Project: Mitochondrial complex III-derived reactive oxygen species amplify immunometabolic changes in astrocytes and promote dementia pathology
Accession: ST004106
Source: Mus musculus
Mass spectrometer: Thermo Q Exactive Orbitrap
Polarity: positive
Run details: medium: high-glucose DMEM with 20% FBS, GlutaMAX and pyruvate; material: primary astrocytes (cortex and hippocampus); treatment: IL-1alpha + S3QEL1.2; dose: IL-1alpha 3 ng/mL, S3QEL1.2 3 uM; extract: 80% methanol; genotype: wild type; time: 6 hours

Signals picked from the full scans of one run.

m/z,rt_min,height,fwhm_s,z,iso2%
259.190,10.34,4.3e4,8,-,-
153.066,10.34,4.3e4,7,-,-
349.117,10.36,3.8e5,14,1,-
312.116,10.36,3.1e5,10,1,-
544.103,10.36,1.8e5,5,-,-
419.087,10.36,1.8e5,5,-,-
294.060,10.36,1.6e5,5,-,-
229.067,10.36,8.7e4,5,-,-
142.086,10.36,8.5e4,8,-,-
144.077,10.36,8.2e4,8,-,-
316.054,10.36,7.3e4,6,-,-
735.098,10.36,5.4e4,5,-,-
184.181,10.38,2.1e5,12,-,-
669.103,10.38,6.2e4,5,-,-
117.066,10.40,4.1e5,12,-,-
190.118,10.40,3.7e5,11,-,-
366.132,10.40,3.5e5,8,-,-
127.021,10.40,3.4e5,13,-,-
154.044,10.40,3.0e5,31,-,-
215.069,10.40,3.0e5,11,-,-
128.026,10.40,2.8e5,9,-,-
219.097,10.40,2.6e5,8,-,-
251.123,10.40,2.6e5,8,-,-
214.090,10.40,1.9e5,7,-,-
149.076,10.42,3.1e5,9,-,-
360.149,10.42,2.8e5,5,-,-
367.149,10.42,2.4e5,14,-,-
273.018,10.42,2.4e5,11,-,-
781.082,10.42,2.1e5,12,-,-
253.032,10.42,2.1e5,8,-,-
384.088,10.42,1.6e5,7,-,-
545.029,10.42,1.4e5,11,-,-
108.011,10.42,1.4e5,12,-,-
662.060,10.44,4.1e5,9,-,-
626.079,10.44,3.0e5,6,-,-
783.079,10.44,2.8e5,11,-,-
388.034,10.44,2.5e5,5,-,-
603.063,10.44,2.4e5,5,-,-
311.116,10.44,2.4e5,16,-,-
787.072,10.44,2.3e5,5,-,-
79.450,10.44,2.3e5,6,-,-
201.015,10.44,2.1e5,18,-,-
88.112,10.44,2.0e5,249,-,-
419.552,10.44,1.9e5,4,-,-
79.227,10.44,1.1e5,19,-,-
720.054,10.44,7.5e4,16,-,-
79.671,10.44,6.8e4,9,-,-
264.107,10.46,3.2e5,7,-,-
181.037,10.46,3.2e5,16,-,-
376.051,10.46,2.9e5,11,-,-
85.028,10.46,2.2e5,14,-,-
232.042,10.46,1.9e5,4,-,-
789.070,10.46,1.7e5,6,-,-
876.069,10.46,1.6e5,8,-,-
103.058,10.46,9.9e4,7,-,-
172.073,10.48,3.4e5,7,-,-
656.067,10.48,3.1e5,5,-,-
230.044,10.48,3.0e5,16,-,-
723.051,10.48,2.0e5,8,-,-
127.019,10.48,2.0e5,7,-,-
420.014,10.48,1.9e5,19,-,-
102.078,10.48,8.1e4,11,-,-
91.806,10.48,4.8e4,11,-,-
658.065,10.50,4.0e5,9,-,-
395.047,10.50,3.5e5,15,-,-
522.120,10.50,3.3e5,5,-,-
314.032,10.50,3.1e5,11,-,-
605.061,10.50,3.0e5,20,1,-
85.052,10.50,2.7e5,7,-,-
96.044,10.50,2.6e5,325,-,-
79.450,10.50,2.6e5,14,-,-
182.033,10.50,2.5e5,26,-,-
94.045,10.50,2.1e5,12,-,-
552.558,10.50,1.0e5,9,-,-
495.062,10.52,4.0e5,11,-,-
312.116,10.52,3.7e5,7,-,-
79.228,10.52,3.2e5,18,-,-
785.076,10.52,3.1e5,12,-,-
447.051,10.52,2.8e5,7,-,-
875.070,10.52,2.6e5,9,-,-
112.039,10.52,2.5e5,11,-,-
398.020,10.52,2.3e5,12,-,-
142.050,10.52,1.8e5,8,-,-
871.076,10.52,1.2e5,14,-,-
79.672,10.52,1.1e5,15,-,-
333.086,10.52,9.8e4,13,-,-
229.066,10.52,6.2e4,9,-,-
389.056,10.54,3.8e5,15,-,-
147.116,10.54,2.5e5,12,-,-
147.041,10.54,2.3e5,12,-,-
147.034,10.54,2.1e5,8,-,-
233.113,10.54,2.0e5,26,-,-
149.071,10.54,1.5e5,31,-,-
185.032,10.56,3.0e5,11,-,-
86.060,10.56,2.9e5,11,-,-
149.077,10.56,2.8e5,11,-,-
110.060,10.56,2.7e5,50,-,-
192.123,10.56,2.7e5,28,-,-
130.062,10.56,2.6e5,12,-,-
75.031,10.56,2.1e5,13,-,-
